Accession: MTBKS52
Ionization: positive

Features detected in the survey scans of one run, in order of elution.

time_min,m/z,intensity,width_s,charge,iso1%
14.76,673.369,3.1e1,5,-,-
14.76,480.420,2.4e1,10,-,-
14.77,726.424,5.6e1,5,-,-
14.77,485.257,5.3e1,8,-,-
14.78,467.246,7.5e1,16,-,-
14.78,615.366,5.7e1,7,-,-
14.79,291.605,2.9e1,6,-,-
14.80,282.269,8.5e1,2,-,-
14.80,539.162,8.0e1,8,-,-
14.80,354.315,4.3e1,4,-,-
14.80,508.452,2.8e1,3,-,-
14.81,868.492,6.7e1,4,-,-
14.81,689.423,6.1e1,3,-,-
14.81,571.451,2.3e1,4,-,-
14.81,535.469,1.6e1,6,-,-
14.82,314.264,7.8e1,28,-,-
14.82,449.240,6.0e1,14,-,-
14.82,564.508,3.0e1,11,-,-
14.82,492.421,2.3e1,6,-,-
14.82,649.366,1.8e1,5,-,-
14.82,454.200,8.3e1,4,-,-
14.82,455.199,5.1e1,6,-,-
14.82,851.466,4.7e1,5,-,-
14.82,618.370,2.1e1,3,-,-
14.82,696.306,1.9e1,4,-,-
14.82,433.201,1.8e1,6,-,-
14.84,543.160,6.0e1,9,-,-
14.84,304.963,2.4e1,7,-,-
14.85,243.876,5.9e1,5,-,-
14.85,352.163,4.3e1,5,-,-
14.85,616.545,1.7e1,5,-,-
14.85,478.403,1.6e1,7,-,-
14.86,1025.384,1.7e1,3,-,-
14.86,565.513,1.5e1,6,-,-
14.87,485.258,6.1e1,12,-,-
14.87,633.368,2.9e1,7,-,-
14.87,540.507,2.7e1,6,-,-
14.87,580.541,2.6e1,9,-,-
14.87,622.579,2.5e1,5,-,-
14.87,620.562,2.2e1,7,-,-
14.87,614.518,2.0e1,4,-,-
14.87,241.878,2.0e1,4,-,-
14.87,550.502,2.7e1,16,-,-
14.87,715.130,1.8e1,4,-,-
14.87,674.631,1.5e1,3,-,-
14.88,313.896,1.7e1,3,-,-
14.89,617.364,4.8e1,8,-,-
14.89,245.875,4.0e1,7,-,-
14.89,526.488,2.7e1,6,-,-
14.89,580.173,2.0e1,3,-,-
14.89,658.580,1.7e1,5,-,-
14.89,239.233,1.5e1,7,-,-
14.90,508.454,3.0e1,5,-,-
14.90,534.466,3.0e1,7,-,-
14.90,574.488,2.7e1,8,-,-
14.90,588.507,2.6e1,4,-,-
14.90,618.550,2.5e1,5,-,-
14.90,624.595,2.5e1,4,-,-
14.90,165.986,2.0e1,7,-,-
14.90,582.542,1.7e1,6,-,-
14.90,466.414,1.6e1,11,-,-
14.91,284.902,3.7e1,4,-,-
14.91,291.606,2.5e1,3,-,-
14.91,632.566,2.4e1,7,-,-
14.92,608.561,2.8e1,7,-,-
14.92,548.475,2.7e1,6,-,-
14.92,271.089,1.8e1,4,-,-
14.92,631.365,1.6e1,5,-,-
14.93,649.376,2.3e1,5,-,-
14.93,582.182,2.2e1,4,-,-
14.93,642.531,1.6e1,5,-,-
14.93,691.403,1.6e1,6,-,-
14.93,539.153,6.1e1,7,-,-
14.93,241.884,2.4e1,3,-,-
14.93,596.581,1.7e1,2,-,-
14.94,608.551,2.7e1,5,-,-
14.94,652.625,1.6e1,5,-,-
14.95,535.448,2.5e1,4,-,-
14.95,628.541,1.9e1,6,-,-
14.96,616.373,7.3e1,8,-,-
14.96,568.541,3.2e1,4,-,-
14.96,652.611,1.6e1,9,-,-
14.97,336.311,6.8e1,5,-,-
14.97,494.440,3.6e1,23,-,-
14.97,536.470,3.5e1,4,-,-
14.97,512.482,2.1e1,3,-,-
14.97,315.180,1.5e1,8,-,-
14.98,449.231,4.9e1,3,-,-
14.98,546.456,2.5e1,6,-,-
14.98,647.389,2.5e1,4,-,-
14.98,648.599,2.1e1,10,-,-
14.98,599.367,7.5e1,8,-,-
14.98,377.307,5.1e1,4,-,-
14.98,592.544,3.1e1,4,-,-
14.98,283.276,3.0e1,5,-,-
14.98,634.584,3.0e1,8,-,-
14.98,506.433,2.9e1,6,-,-
14.98,520.451,2.7e1,11,-,-
14.98,546.471,2.4e1,5,-,-
14.98,824.471,2.3e1,6,-,-
14.98,480.432,2.3e1,6,-,-
14.98,602.528,2.0e1,7,-,-
14.98,581.544,1.7e1,9,-,-
14.99,243.878,7.5e1,20,-,-
14.99,335.150,7.4e1,6,-,-
14.99,615.356,7.3e1,8,-,-
14.99,617.366,6.5e1,4,-,-
14.99,614.508,2.1e1,4,-,-
14.99,419.053,1.6e1,4,-,-
15.00,737.406,9.0e1,4,1,33
15.00,615.365,6.7e1,4,-,-
15.00,529.220,4.2e1,5,-,-
15.00,223.987,3.8e1,8,-,-
15.00,790.467,2.1e1,5,-,-
15.00,630.559,2.1e1,5,-,-
15.00,349.198,1.9e1,3,-,-
15.00,304.965,1.9e1,4,-,-
15.00,582.193,1.8e1,3,-,-
15.00,291.603,1.8e1,4,-,-
15.00,581.173,1.5e1,5,-,-
15.01,542.175,3.9e1,12,-,-
15.01,548.486,3.2e1,9,-,-
15.01,554.534,2.9e1,5,-,-
15.01,547.455,1.7e1,2,-,-
15.01,417.217,1.5e1,6,-,-
15.02,521.449,2.3e1,3,-,-
15.02,498.472,2.2e1,11,-,-
15.02,656.364,1.9e1,7,-,-
15.03,551.397,6.0e1,3,1,32
15.03,499.294,3.3e1,5,-,-
15.03,552.507,3.2e1,3,-,-
15.03,618.552,2.6e1,4,-,-
15.03,639.080,1.8e1,8,-,-
15.03,286.892,1.6e1,4,-,-
15.03,494.779,1.5e1,5,-,-
15.04,572.476,2.6e1,4,-,-
15.04,146.984,1.7e1,4,-,-
15.04,101.076,5.0e1,10,-,-
15.04,144.986,4.7e1,4,-,-
15.04,609.561,2.0e1,6,-,-
15.04,381.222,2.0e1,3,-,-
15.04,158.967,1.7e1,4,-,-
15.05,588.501,2.3e1,3,-,-
15.06,590.531,3.5e1,7,-,-
15.06,339.247,3.3e1,4,-,-
15.06,138.982,2.6e1,8,-,-
15.06,484.457,1.9e1,3,-,-
15.06,577.505,1.8e1,4,-,-
15.06,561.486,1.7e1,4,-,-
15.06,617.537,1.5e1,11,-,-
15.07,737.415,7.7e1,5,-,-
15.07,283.267,2.5e1,4,-,-
15.07,337.257,2.1e1,8,-,-
15.08,616.361,6.1e1,4,-,-
15.08,620.567,3.0e1,9,-,-
15.08,618.536,2.9e1,4,-,-
15.08,598.415,2.9e1,4,-,-
15.08,648.588,2.8e1,7,-,-
15.08,614.513,2.2e1,4,-,-
15.08,271.086,1.8e1,3,-,-
15.09,186.979,5.9e1,4,-,-
15.09,385.184,5.2e1,8,2,46
15.09,467.245,3.6e1,4,-,-
15.09,580.546,3.3e1,3,-,-
15.09,386.180,3.2e1,4,-,-
15.09,482.441,2.7e1,10,-,-
15.09,495.437,1.5e1,4,-,-
15.09,145.959,6.1e1,19,-,-
15.09,101.512,4.1e1,30,-,-
15.09,485.259,3.4e1,4,-,-
15.09,520.444,2.9e1,7,-,-
15.09,156.992,2.1e1,14,-,-
15.10,145.955,5.0e1,4,-,-
15.10,636.583,3.4e1,10,-,-
15.10,506.431,2.9e1,4,-,-
15.10,630.531,2.2e1,4,-,-
15.10,595.565,1.7e1,5,-,-
15.10,154.969,1.5e1,5,-,-
15.11,975.480,8.0e1,12,1,66
15.11,115.970,5.7e1,37,-,-
15.11,142.990,4.7e1,18,-,-
15.11,976.496,4.7e1,5,-,-
15.11,144.982,4.3e1,9,-,-
15.11,611.429,3.1e1,5,-,-
15.11,239.233,2.1e1,4,-,-
15.11,100.959,1.9e1,6,-,-
15.12,536.483,5.4e1,10,-,-
15.12,508.451,4.5e1,13,-,-
15.12,494.442,3.0e1,4,-,-
15.12,733.388,2.8e1,4,-,-
15.12,609.570,2.1e1,9,-,-
15.12,117.963,2.1e1,7,-,-
15.12,137.969,1.6e1,6,-,-
15.13,505.214,4.9e1,9,-,-
15.13,615.348,3.5e1,6,-,-
15.13,146.980,2.8e1,7,-,-
15.14,100.017,6.1e1,34,-,-
15.14,548.475,4.3e1,12,-,-
15.14,606.551,4.1e1,11,-,-
15.14,449.244,3.3e1,4,-,-
15.14,670.578,1.6e1,4,-,-
15.14,631.539,1.6e1,4,-,-
15.15,165.989,4.7e1,13,-,-
15.15,138.982,3.3e1,6,-,-
15.15,546.466,3.1e1,7,-,-
15.15,644.558,2.6e1,4,-,-
15.15,638.605,2.6e1,3,-,-
15.15,616.527,3.5e1,7,-,-
15.15,113.969,3.1e1,19,-,-
15.15,535.468,2.9e1,6,-,-
15.15,114.022,2.6e1,6,-,-
15.15,256.907,2.2e1,4,-,-
15.15,563.506,2.2e1,9,-,-
15.15,639.359,2.0e1,3,-,-
15.16,538.497,4.6e1,5,-,-
15.16,508.242,4.3e1,11,-,-
15.16,576.511,4.2e1,9,-,-
15.16,520.455,4.0e1,7,-,-
15.17,552.501,4.1e1,4,-,-
15.17,559.355,2.3e1,4,-,-
15.18,113.019,8.8e1,37,-,-
15.18,524.481,4.9e1,14,1,41
15.18,512.484,4.0e1,5,-,-
15.18,526.504,3.5e1,5,-,-
15.18,662.597,3.0e1,6,-,-
15.18,482.434,2.4e1,5,-,-
15.18,621.569,2.3e1,6,-,-
15.18,413.251,2.2e1,7,-,-
15.18,167.987,1.8e1,11,-,-
15.19,186.979,6.2e1,9,-,-
15.19,101.015,4.1e1,28,-,-
15.19,539.168,2.9e1,4,-,-
15.19,672.594,2.8e1,11,-,-
15.19,664.612,2.7e1,6,-,-
15.19,715.134,2.3e1,7,-,-
15.19,635.579,2.2e1,10,-,-
15.19,678.422,2.2e1,7,-,-
15.19,676.613,2.2e1,4,-,-
15.19,658.555,1.9e1,8,-,-
15.19,573.482,1.6e1,5,-,-
15.20,471.297,5.0e1,2,-,-
15.20,610.561,3.4e1,5,-,-
15.20,529.216,3.1e1,4,-,-
15.20,510.375,3.0e1,5,-,-
15.20,617.376,2.6e1,10,-,-
15.20,591.525,2.6e1,6,-,-
15.20,102.129,1.7e1,4,-,-
15.20,825.471,1.5e1,5,-,-
15.20,550.495,4.8e1,16,-,-
15.20,590.510,3.7e1,4,-,-
15.20,586.495,2.2e1,7,-,-
15.21,145.956,4.8e1,11,-,-
15.21,562.489,4.8e1,7,-,-
15.21,576.506,4.2e1,6,-,-
15.21,110.023,3.3e1,20,-,-
15.21,871.441,2.7e1,8,-,-
15.21,100.965,2.3e1,7,-,-
15.21,544.454,1.8e1,4,-,-
15.22,522.472,4.8e1,23,-,-
15.22,515.325,4.6e1,5,-,-
15.22,526.494,4.1e1,7,-,-
15.22,568.537,3.5e1,5,-,-
15.22,494.431,3.4e1,6,-,-
15.22,465.224,3.0e1,10,-,-
15.22,539.491,2.5e1,4,-,-
15.22,541.515,2.0e1,3,-,-
15.22,603.355,2.0e1,6,-,-
15.23,223.980,4.2e1,4,-,-
15.23,622.578,3.9e1,6,-,-
15.23,453.762,2.6e1,14,-,-
15.23,551.490,2.3e1,5,-,-
15.23,698.604,2.2e1,3,-,-
15.23,583.555,1.7e1,4,-,-
15.24,592.549,4.1e1,6,-,-
15.24,574.486,3.9e1,7,-,-
15.24,646.579,3.5e1,10,-,-
15.24,630.560,3.0e1,4,-,-
15.24,825.496,2.7e1,4,-,-
15.24,273.114,2.2e1,3,-,-
15.24,569.538,2.2e1,3,-,-
15.24,484.465,2.2e1,5,-,-
15.24,468.437,2.0e1,4,-,-
15.24,642.434,1.7e1,4,-,-
15.25,560.480,3.8e1,10,-,-
15.25,511.475,2.1e1,4,-,-
15.25,600.360,2.0e1,8,-,-
15.26,599.368,4.7e1,6,-,-
15.26,650.611,3.3e1,7,-,-
15.26,607.548,2.6e1,12,-,-
15.26,619.556,2.2e1,4,-,-
15.26,658.577,2.1e1,5,-,-
15.26,509.465,2.0e1,5,-,-
15.26,655.346,1.7e1,3,-,-
15.26,541.168,3.8e1,5,-,-
15.26,632.557,3.7e1,5,-,-
15.26,590.523,3.6e1,4,-,-
15.26,638.606,3.2e1,4,-,-
15.26,138.980,3.1e1,4,-,-
15.26,498.470,2.6e1,9,-,-
15.26,973.470,2.3e1,4,-,-
15.27,471.299,6.9e1,6,-,-
15.27,590.199,6.0e1,5,-,-
15.27,592.531,5.5e1,4,-,-
15.27,562.502,5.0e1,4,-,-
15.27,615.360,3.9e1,6,-,-
15.27,575.494,2.4e1,8,-,-
15.27,539.158,2.3e1,4,-,-
15.27,642.559,2.0e1,7,-,-
15.28,610.577,3.7e1,4,-,-
15.28,800.460,2.2e1,5,-,-
15.28,521.456,2.0e1,5,-,-
15.28,716.651,1.5e1,3,-,-
15.29,927.154,2.2e1,4,-,-
15.29,547.469,2.1e1,5,-,-
15.29,352.161,1.7e1,3,-,-
15.30,559.094,7.7e1,3,-,-
15.30,594.558,6.4e1,11,-,-
15.30,525.480,2.6e1,4,-,-
15.30,607.558,2.1e1,5,-,-
15.31,423.289,6.4e1,4,1,40
15.31,357.288,3.2e1,4,-,-
15.31,480.433,2.1e1,7,-,-
15.31,508.448,5.2e1,7,-,-
15.31,441.297,4.8e1,3,-,-
15.31,588.506,4.5e1,16,-,-
15.31,110.021,3.5e1,25,-,-
15.31,765.418,3.4e1,7,1,56
15.31,146.981,2.8e1,5,-,-
15.31,114.018,2.6e1,22,-,-
15.31,617.524,2.6e1,5,-,-
15.31,652.610,2.1e1,3,-,-
15.31,647.568,1.9e1,5,-,-
15.32,270.265,3.8e1,5,-,-
15.32,718.670,2.0e1,5,-,-
15.32,663.597,1.8e1,4,-,-
15.32,103.960,1.5e1,4,-,-
15.33,186.980,5.6e1,8,-,-
15.33,662.618,2.9e1,2,-,-
15.33,482.438,2.7e1,3,-,-
15.33,644.577,2.6e1,5,-,-
15.33,117.967,2.3e1,8,-,-
15.33,313.899,2.0e1,9,-,-
15.33,492.423,1.8e1,7,-,-
15.34,614.533,2.8e1,5,-,-
15.34,510.363,2.1e1,3,-,-
15.35,182.967,6.3e1,3,-,-
15.35,620.568,4.9e1,7,-,-
15.35,618.549,4.3e1,11,-,-
15.35,686.611,1.6e1,6,-,-
15.36,427.275,6.6e1,12,-,-
15.36,548.483,4.2e1,3,-,-
15.36,165.991,4.0e1,14,-,-
15.36,656.573,2.2e1,7,-,-
15.36,113.964,1.9e1,4,-,-
15.36,338.324,1.9e1,6,-,-
15.36,682.572,1.7e1,4,-,-
15.37,538.499,5.9e1,16,-,-
15.37,534.465,4.4e1,17,-,-
15.37,565.509,3.3e1,4,-,-
15.37,689.601,1.6e1,4,-,-
15.37,760.441,1.5e1,3,-,-
15.37,494.437,2.9e1,11,-,-
15.37,635.600,2.8e1,6,-,-
15.38,138.981,2.8e1,5,-,-
15.38,556.540,2.6e1,6,-,-
15.38,675.609,2.3e1,4,-,-
15.38,927.160,2.1e1,11,-,-
15.38,117.963,2.0e1,5,-,-
15.38,516.412,1.5e1,3,-,-
15.39,223.986,4.6e1,10,-,-
15.39,145.958,4.4e1,14,-,-
15.39,646.578,4.3e1,6,-,-
15.39,505.218,4.2e1,8,-,-
15.39,141.954,3.7e1,4,-,-
15.39,484.454,2.1e1,7,-,-
15.39,691.663,1.9e1,5,-,-
15.39,494.782,1.7e1,4,-,-
15.40,552.516,7.0e1,6,-,-
15.40,652.621,3.4e1,8,-,-
15.40,102.131,2.2e1,8,-,-
15.40,706.666,1.7e1,3,-,-
15.41,317.272,4.1e1,3,-,-
15.41,581.532,3.1e1,4,-,-
15.41,649.598,2.7e1,5,-,-
15.41,509.453,2.1e1,8,-,-
15.41,587.488,1.6e1,4,-,-
15.42,101.076,7.6e1,10,-,-
15.42,243.878,6.7e1,23,-,-
15.42,564.505,6.4e1,10,-,-
15.42,602.523,5.1e1,19,-,-
15.42,576.514,5.1e1,11,-,-
15.42,413.294,5.0e1,4,-,-
15.42,634.576,4.7e1,12,-,-
15.42,674.614,3.1e1,8,-,-
15.42,660.610,2.8e1,7,-,-
15.42,688.615,2.6e1,5,-,-
15.42,521.458,2.4e1,6,-,-
15.42,554.522,5.3e1,15,-,-
15.42,618.544,4.7e1,3,-,-
15.42,624.588,3.7e1,4,-,-
